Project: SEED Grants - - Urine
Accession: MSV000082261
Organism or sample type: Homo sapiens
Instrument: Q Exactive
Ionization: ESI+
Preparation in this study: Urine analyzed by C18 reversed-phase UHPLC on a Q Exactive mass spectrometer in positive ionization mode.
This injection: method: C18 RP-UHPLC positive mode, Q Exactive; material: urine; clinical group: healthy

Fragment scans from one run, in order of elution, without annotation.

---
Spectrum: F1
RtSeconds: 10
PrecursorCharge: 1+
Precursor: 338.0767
mz: [254.0333, 210.0437, 236.0229, 278.0445, 192.0336, 296.0552, 224.9018, 236.8095, 83.0216, 61.0402]
intensity: [100, 63, 59, 41, 25, 13, 8, 8, 7, 7]

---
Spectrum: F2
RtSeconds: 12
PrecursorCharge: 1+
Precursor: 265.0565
mz: [163.0026, 144.9921, 130.0499, 84.9598, 205.0244, 181.0132, 177.9672, 116.9971, 135.0078, 98.9866]
intensity: [100, 31, 22, 16, 14, 12, 8, 7, 7, 7]

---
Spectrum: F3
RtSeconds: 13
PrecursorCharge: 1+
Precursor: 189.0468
mz: [147.0250, 119.0301, 165.0356, 137.0407, 161.0520, 179.0624, 118.0461, 129.0143, 148.0261, 101.0195]
intensity: [100, 38, 27, 23, 20, 12, 8, 7, 7, 5]

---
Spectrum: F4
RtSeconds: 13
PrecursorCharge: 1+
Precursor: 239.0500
mz: [161.0520, 197.0286, 179.0624, 179.0181, 155.0069, 136.9963, 162.0527, 177.9672, 143.0412, 118.0460]
intensity: [100, 58, 57, 49, 18, 12, 7, 7, 7, 5]

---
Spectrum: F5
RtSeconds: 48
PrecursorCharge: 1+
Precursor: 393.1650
mz: [188.0704, 205.0970, 146.0599, 189.0737, 144.0806, 159.0914, 114.0661, 248.9736, 290.9948, 206.1006]
intensity: [100, 25, 19, 6, 3, 3, 2, 2, 2, 2]

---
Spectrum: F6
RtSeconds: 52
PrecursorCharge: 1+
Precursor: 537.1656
mz: [188.0705, 205.0972, 146.0598, 189.0739, 348.0688, 187.1074, 172.0367, 159.0919, 215.1025, 112.0506]
intensity: [100, 24, 16, 8, 4, 3, 3, 2, 1, 1]

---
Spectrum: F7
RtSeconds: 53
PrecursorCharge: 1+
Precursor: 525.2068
mz: [188.0705, 205.0970, 146.0598, 189.0736, 148.0603, 159.0917, 144.0805, 206.0998, 130.0497, 170.0607]
intensity: [100, 28, 18, 6, 4, 3, 2, 2, 1, 1]

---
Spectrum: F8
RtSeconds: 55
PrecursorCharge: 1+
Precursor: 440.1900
mz: [188.0705, 205.0970, 146.0600, 114.0661, 189.0739, 211.0578, 204.0434, 206.1005, 144.0812, 61.0401]
intensity: [100, 28, 19, 14, 10, 7, 5, 3, 3, 3]

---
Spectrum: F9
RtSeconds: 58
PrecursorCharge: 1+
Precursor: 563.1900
mz: [188.0704, 205.0970, 146.0599, 189.0736, 144.0804, 159.0916, 132.0809, 206.1008]
intensity: [100, 30, 20, 7, 3, 2, 1, 1]

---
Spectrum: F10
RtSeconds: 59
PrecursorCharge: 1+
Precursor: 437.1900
mz: [188.0705, 205.0970, 146.0598, 189.0742, 114.0664, 159.0920, 119.0853, 183.1016, 211.0576, 61.0401]
intensity: [100, 27, 17, 8, 7, 4, 3, 2, 2, 2]

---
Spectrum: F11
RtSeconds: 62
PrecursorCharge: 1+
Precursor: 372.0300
mz: [224.0231, 266.0445, 248.0340, 330.0060, 206.0123, 242.0330, 230.0233, 180.0654, 287.9832, 311.9951]
intensity: [100, 48, 44, 37, 24, 22, 19, 15, 11, 10]

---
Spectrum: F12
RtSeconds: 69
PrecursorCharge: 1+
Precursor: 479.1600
mz: [285.1226, 195.0915, 134.0600, 479.1661, 303.1330, 286.1248, 207.0904, 135.0632, 149.0599, 257.0320]
intensity: [100, 68, 56, 38, 14, 10, 9, 5, 4, 3]

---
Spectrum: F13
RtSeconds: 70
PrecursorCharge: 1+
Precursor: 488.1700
mz: [180.0879, 356.1135, 177.0545, 338.1015, 324.1227, 386.1210, 120.0440, 342.1331, 306.1129, 190.0499]
intensity: [100, 27, 18, 15, 13, 11, 7, 5, 5, 4]

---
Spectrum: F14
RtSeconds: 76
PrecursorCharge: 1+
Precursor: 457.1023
mz: [254.0332, 210.0437, 397.0706, 236.0228, 192.0330, 327.1010, 415.0812, 228.0543, 353.0807, 272.0439]
intensity: [100, 97, 62, 58, 30, 29, 21, 19, 7, 6]

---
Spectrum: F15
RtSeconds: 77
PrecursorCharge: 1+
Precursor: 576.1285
mz: [210.0438, 254.0334, 397.0707, 236.0229, 192.0331, 327.1012, 415.0813, 228.0543, 353.0808, 398.0742]
intensity: [100, 92, 65, 55, 30, 28, 25, 20, 6, 6]

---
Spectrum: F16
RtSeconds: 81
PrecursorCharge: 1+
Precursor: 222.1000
mz: [105.0334, 165.0645, 194.0923, 222.0998, 106.0368, 166.0724, 147.0440, 180.0653, 132.9694, 149.9962]
intensity: [100, 81, 23, 22, 13, 9, 9, 7, 7, 5]

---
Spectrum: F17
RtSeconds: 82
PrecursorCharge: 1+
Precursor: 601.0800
mz: [254.0332, 236.0226, 210.0437, 397.0698, 342.0654, 192.0326, 415.0810, 360.0742, 228.0541, 327.1017]
intensity: [100, 59, 49, 30, 21, 17, 13, 13, 11, 9]

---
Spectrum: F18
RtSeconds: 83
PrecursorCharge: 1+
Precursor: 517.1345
mz: [254.0333, 397.0706, 210.0437, 236.0227, 415.0793, 327.1015, 278.0440, 105.0334, 192.0325, 296.0543]
intensity: [100, 86, 65, 55, 36, 27, 21, 19, 17, 8]

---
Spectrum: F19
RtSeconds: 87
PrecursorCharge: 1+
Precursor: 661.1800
mz: [259.0750, 277.0854, 482.1227, 206.0484, 438.1362, 260.0560, 160.0280, 192.0332, 321.0753, 116.0020]
intensity: [100, 72, 30, 15, 14, 10, 9, 8, 8, 8]

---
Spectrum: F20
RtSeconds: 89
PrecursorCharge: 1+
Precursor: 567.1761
mz: [259.0751, 277.0854, 344.1280, 303.0699, 160.0281, 206.0486, 192.0330, 116.0020, 142.0174, 260.0550]
intensity: [100, 74, 18, 14, 13, 11, 10, 7, 7, 6]

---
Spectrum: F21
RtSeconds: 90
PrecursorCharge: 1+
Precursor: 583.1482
mz: [234.0211, 293.0576, 275.0464, 307.0368, 274.0393, 319.0371, 232.0416, 208.0056, 273.0316, 157.9899]
intensity: [100, 67, 59, 45, 40, 27, 17, 13, 13, 13]

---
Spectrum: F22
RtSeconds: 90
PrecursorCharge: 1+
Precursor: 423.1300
mz: [259.0750, 277.0854, 321.0750, 274.0393, 206.0484, 363.0975, 260.0555, 339.0864, 134.0124, 116.0017]
intensity: [100, 74, 19, 16, 12, 10, 9, 9, 7, 7]

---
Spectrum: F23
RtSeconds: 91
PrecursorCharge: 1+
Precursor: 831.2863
mz: [259.0749, 277.0853, 567.1761, 344.1281, 160.0280, 206.0487, 192.0329, 479.1974, 142.0173, 523.1857]
intensity: [100, 73, 23, 16, 9, 8, 7, 6, 6, 5]

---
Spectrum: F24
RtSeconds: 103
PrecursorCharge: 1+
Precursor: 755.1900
mz: [259.0749, 277.0856, 567.1738, 206.0489, 344.1301, 321.0736, 160.0288, 260.0581, 491.0760, 142.0173]
intensity: [100, 66, 14, 13, 12, 8, 8, 5, 5, 4]

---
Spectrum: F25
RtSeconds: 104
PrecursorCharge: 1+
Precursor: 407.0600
mz: [305.0107, 262.9892, 199.0276, 323.0215, 287.0001, 181.0170, 241.0492, 244.9791, 280.9993, 223.0390]
intensity: [100, 68, 50, 37, 24, 22, 22, 18, 12, 11]

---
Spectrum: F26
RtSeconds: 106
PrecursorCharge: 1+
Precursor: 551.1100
mz: [287.0995, 259.0746, 305.0104, 277.0854, 321.0750, 323.0203, 491.0800, 287.0004, 262.9906, 206.0485]
intensity: [100, 56, 55, 45, 29, 21, 18, 17, 13, 13]

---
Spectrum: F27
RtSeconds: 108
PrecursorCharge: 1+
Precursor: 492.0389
mz: [305.0104, 262.9894, 323.0225, 199.0274, 61.0401, 161.0590, 287.0011, 193.0859, 241.0488, 181.0174]
intensity: [100, 62, 34, 31, 24, 22, 21, 14, 14, 14]

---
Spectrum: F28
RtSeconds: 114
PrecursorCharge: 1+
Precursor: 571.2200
mz: [175.0786, 192.1050, 115.0751, 69.0701, 97.0649, 176.0821, 70.0654, 293.0281, 61.0110, 477.5267]
intensity: [100, 64, 15, 11, 5, 3, 2, 2, 2, 1]

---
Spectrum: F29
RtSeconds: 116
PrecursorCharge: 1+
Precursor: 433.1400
mz: [61.0400, 137.0596, 211.0035, 179.0702, 131.0466, 287.0430, 197.0812, 311.0544, 329.0653, 269.0341]
intensity: [100, 24, 11, 11, 10, 3, 3, 3, 2, 2]

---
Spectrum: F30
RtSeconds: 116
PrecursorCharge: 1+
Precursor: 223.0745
mz: [149.0233, 163.0024, 178.0977, 144.9919, 194.0923, 147.0440, 61.0400, 84.9597, 145.0315, 164.0702]
intensity: [100, 33, 12, 11, 10, 10, 10, 9, 8, 8]

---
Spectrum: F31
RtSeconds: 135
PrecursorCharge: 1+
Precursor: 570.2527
mz: [326.1107, 267.1310, 309.0836, 327.1133, 123.0528, 152.0319, 151.0476, 169.0584, 281.0890, 198.0517]
intensity: [100, 17, 11, 8, 6, 5, 4, 4, 4, 3]

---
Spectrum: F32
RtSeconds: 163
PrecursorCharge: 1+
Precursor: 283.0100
mz: [103.0576, 265.9808, 223.9706, 122.0270, 143.0730, 117.0572, 61.0111, 60.0812, 182.0181, 224.0287]
intensity: [100, 44, 44, 38, 9, 8, 7, 7, 6, 5]

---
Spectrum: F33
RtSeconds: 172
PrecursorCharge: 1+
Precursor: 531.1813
mz: [277.1068, 231.1019, 61.0401, 187.1114, 259.0956, 165.0909, 123.0809, 201.0947, 114.0663, 191.0705]
intensity: [100, 55, 43, 37, 19, 18, 10, 7, 6, 5]

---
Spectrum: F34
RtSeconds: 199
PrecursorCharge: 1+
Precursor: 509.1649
mz: [273.0753, 333.1303, 153.0181, 85.0284, 147.0439, 274.0785, 171.0287, 141.0181, 113.0231, 131.0338]
intensity: [100, 35, 24, 8, 8, 7, 7, 7, 4, 4]

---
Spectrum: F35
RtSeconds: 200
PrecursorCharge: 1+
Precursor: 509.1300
mz: [273.0752, 333.1303, 153.0181, 233.1533, 147.0439, 85.0285, 171.0287, 141.0181, 274.0782, 334.1338]
intensity: [100, 79, 23, 14, 9, 8, 7, 7, 7, 6]

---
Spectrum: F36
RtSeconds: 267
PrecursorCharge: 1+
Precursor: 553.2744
mz: [61.0400, 189.1270, 299.1996, 271.2051, 253.1943, 257.1567, 229.1247, 171.1168, 169.1041, 274.1822]
intensity: [100, 16, 13, 10, 8, 6, 5, 4, 3, 3]

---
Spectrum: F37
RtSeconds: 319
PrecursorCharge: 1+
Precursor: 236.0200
mz: [177.0294, 152.9736, 170.9843, 159.0190, 116.9970, 135.0076, 98.9865, 194.9955, 170.9443, 134.9627]
intensity: [100, 86, 64, 48, 46, 45, 40, 20, 14, 13]

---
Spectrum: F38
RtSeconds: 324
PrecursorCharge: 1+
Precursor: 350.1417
mz: [318.1139, 204.0479, 272.1097, 300.1054, 236.0746, 110.9611, 114.0663, 173.0003, 136.0183, 55.0809]
intensity: [100, 95, 14, 12, 10, 9, 8, 8, 7, 6]

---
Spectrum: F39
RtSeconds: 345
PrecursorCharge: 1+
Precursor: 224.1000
mz: [113.9635, 159.9690, 155.9745, 178.0979, 141.9585, 200.9720, 177.9561, 131.9741, 114.0662, 156.9837]
intensity: [100, 96, 88, 71, 59, 54, 53, 44, 36, 20]

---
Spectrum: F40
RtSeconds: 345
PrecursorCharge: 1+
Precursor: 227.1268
mz: [163.0025, 84.9597, 144.9920, 135.0075, 116.9971, 114.0661, 181.0132, 98.9865, 102.9702, 101.9862]
intensity: [100, 40, 28, 17, 15, 14, 12, 11, 9, 7]

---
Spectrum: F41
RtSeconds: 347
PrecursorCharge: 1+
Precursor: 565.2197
mz: [174.9799, 192.9903, 186.9797, 131.9738, 132.9694, 204.9904, 202.9749, 290.9909, 262.9958, 150.9806]
intensity: [100, 33, 27, 24, 22, 19, 19, 11, 8, 7]

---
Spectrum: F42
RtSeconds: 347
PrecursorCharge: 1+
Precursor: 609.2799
mz: [190.9980, 233.0089, 549.2501, 116.9969, 205.0130, 187.0028, 135.0078, 98.9754, 209.0083, 98.9864]
intensity: [100, 96, 79, 48, 38, 37, 36, 33, 27, 25]

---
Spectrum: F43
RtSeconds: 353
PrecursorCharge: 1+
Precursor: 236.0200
mz: [177.0295, 152.9737, 170.9842, 116.9970, 135.0076, 159.0189, 170.9439, 98.9865, 194.9956, 152.9330]
intensity: [100, 77, 59, 50, 48, 39, 38, 33, 16, 13]

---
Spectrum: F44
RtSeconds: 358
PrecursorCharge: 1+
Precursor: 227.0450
mz: [163.0025, 84.9597, 144.9920, 116.9971, 135.0074, 181.0129, 114.0661, 98.9865, 102.9702, 161.9696]
intensity: [100, 41, 28, 14, 14, 12, 11, 10, 9, 8]

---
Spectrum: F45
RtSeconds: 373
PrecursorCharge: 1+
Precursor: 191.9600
mz: [168.9462, 150.9356, 146.0598, 132.9695, 151.0505, 132.9249, 169.0190, 186.9565, 191.9624, 90.9032]
intensity: [100, 39, 15, 9, 7, 5, 5, 5, 4, 4]

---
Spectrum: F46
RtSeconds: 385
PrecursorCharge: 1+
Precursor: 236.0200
mz: [177.0296, 152.9738, 170.9843, 135.0077, 116.9971, 159.0191, 98.9865, 170.9444, 194.9957, 134.9628]
intensity: [100, 80, 66, 58, 50, 46, 42, 34, 20, 14]

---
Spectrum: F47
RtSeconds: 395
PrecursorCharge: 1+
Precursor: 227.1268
mz: [163.0027, 84.9598, 144.9921, 135.0076, 116.9971, 181.0135, 114.0663, 98.9865, 102.9702, 163.9652]
intensity: [100, 41, 27, 18, 15, 14, 13, 12, 10, 7]

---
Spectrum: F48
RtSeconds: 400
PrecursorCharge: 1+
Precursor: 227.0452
mz: [163.0027, 84.9598, 144.9920, 161.9697, 116.9972, 135.0076, 98.9866, 181.0131, 117.9797, 102.9702]
intensity: [100, 46, 29, 18, 16, 15, 14, 14, 14, 9]

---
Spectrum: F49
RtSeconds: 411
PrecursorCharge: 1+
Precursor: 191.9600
mz: [168.9461, 150.9355, 146.0600, 132.9695, 151.0502, 128.1069, 191.9623, 186.9574, 90.9034, 132.9251]
intensity: [100, 33, 17, 7, 6, 5, 4, 4, 4, 4]

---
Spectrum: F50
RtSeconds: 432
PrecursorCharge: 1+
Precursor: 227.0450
mz: [163.0027, 84.9598, 117.9797, 161.9697, 144.9920, 163.9650, 181.0132, 114.9563, 135.0077, 116.9972]
intensity: [100, 39, 39, 39, 27, 16, 16, 15, 14, 14]

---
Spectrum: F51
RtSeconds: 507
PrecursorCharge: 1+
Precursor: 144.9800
mz: [121.9661, 62.9294, 98.0964, 103.9555, 144.9821, 86.0601, 98.0600, 99.0440, 100.0757, 85.0397]
intensity: [100, 18, 11, 9, 6, 4, 3, 3, 2, 1]

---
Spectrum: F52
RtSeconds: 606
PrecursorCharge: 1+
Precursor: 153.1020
mz: [153.1020, 110.0712, 88.0043, 111.0915, 112.0870, 111.0795, 98.0073, 89.0020, 100.0138, 133.9740]
intensity: [100, 35, 33, 31, 27, 24, 22, 20, 20, 18]

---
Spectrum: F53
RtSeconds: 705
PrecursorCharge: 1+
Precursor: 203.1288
mz: [203.1308, 122.0713, 162.1026, 186.1022, 163.0979, 187.0984, 121.0761, 161.1076, 138.0547, 162.9071]
intensity: [100, 24, 19, 19, 12, 11, 10, 8, 8, 7]

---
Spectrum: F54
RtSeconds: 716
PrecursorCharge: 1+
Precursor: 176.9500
mz: [153.9369, 135.9264, 171.9475, 94.8998, 130.0651, 118.9673, 116.9718, 84.9598, 176.9531, 135.0075]
intensity: [100, 30, 17, 16, 14, 9, 8, 7, 5, 5]

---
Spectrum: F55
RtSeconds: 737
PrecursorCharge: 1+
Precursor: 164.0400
mz: [141.0250, 84.9598, 164.0412, 135.0077, 61.0400, 116.9970, 102.9703, 139.0294, 140.9722, 118.9673]
intensity: [100, 55, 38, 21, 15, 14, 12, 10, 9, 9]

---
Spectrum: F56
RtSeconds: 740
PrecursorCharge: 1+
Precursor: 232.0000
mz: [168.9462, 150.9355, 204.0057, 61.0401, 161.0000, 161.9837, 132.9695, 191.9616, 166.9506, 167.9498]
intensity: [100, 33, 17, 10, 9, 7, 7, 7, 7, 6]

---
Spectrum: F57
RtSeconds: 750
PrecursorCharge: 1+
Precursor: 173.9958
mz: [89.9636, 132.9693, 107.9741, 149.9959, 113.9636, 150.9800, 72.9373, 131.9741, 114.9587, 131.9854]
intensity: [100, 39, 23, 17, 16, 16, 15, 11, 8, 7]
